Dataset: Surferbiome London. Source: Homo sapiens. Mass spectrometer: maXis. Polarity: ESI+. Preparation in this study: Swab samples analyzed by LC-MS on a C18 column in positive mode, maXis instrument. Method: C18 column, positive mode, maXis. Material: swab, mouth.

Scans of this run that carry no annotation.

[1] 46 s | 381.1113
strong (>30%): 381.1128 337.0346 238.0587 200.1125 191.0558 219.0490 141.1056 227.7810 358.6911 307.9173 183.1035 196.0141 218.1967 326.8939

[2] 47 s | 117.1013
strong (>30%): 117.1017
medium (5-30%): 99.0414
weak (<5%): 105.0408 100.9497 114.8516 99.0790

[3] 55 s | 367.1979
strong (>30%): 365.1347 367.1996 213.1229 155.0815
medium (5-30%): 252.1326 233.0772 116.0683 127.0849 157.0820 343.8487 223.0949 321.1185 156.0781 232.0759

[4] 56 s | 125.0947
strong (>30%): 125.0969
medium (5-30%): 83.0479 84.9574 95.0565 98.0567 107.0828 110.9736 97.0574

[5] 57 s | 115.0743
strong (>30%): 115.0743 96.0553 105.1203
medium (5-30%): 97.0633

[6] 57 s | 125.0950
strong (>30%): 125.0946
medium (5-30%): 99.0237 81.0692 98.0666 83.0844 97.0995 83.0518 120.9772 95.0488 107.0449 107.0860

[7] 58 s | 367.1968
strong (>30%): 365.1382 367.1981 233.0773 155.0801 213.1208 127.0852
medium (5-30%): 270.1465 252.1368 183.0987 203.0163 101.0597 170.0773 214.1251 237.0659

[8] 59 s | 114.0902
strong (>30%): 114.0903
medium (5-30%): 97.0634 96.0800
weak (<5%): 96.9614 79.0505

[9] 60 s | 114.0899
strong (>30%): 114.0902
medium (5-30%): 97.0621
weak (<5%): 85.0639 95.0488 90.0559

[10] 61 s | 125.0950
strong (>30%): 125.0947 107.0552
medium (5-30%): 105.0673 107.0838 102.9670 108.8520

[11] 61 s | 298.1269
strong (>30%): 280.1199 155.0859 283.1730 234.1146 105.0327 127.0860 281.0867 183.1355 117.1015 167.1167 281.1362 81.0674 262.1038 183.0981

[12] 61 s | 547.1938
strong (>30%): 337.1029
medium (5-30%): 338.1116 233.0767 188.0734 163.0750 213.1244 340.1177 272.8860 339.9233 339.1060 232.1456 149.0591 380.1644 403.1161
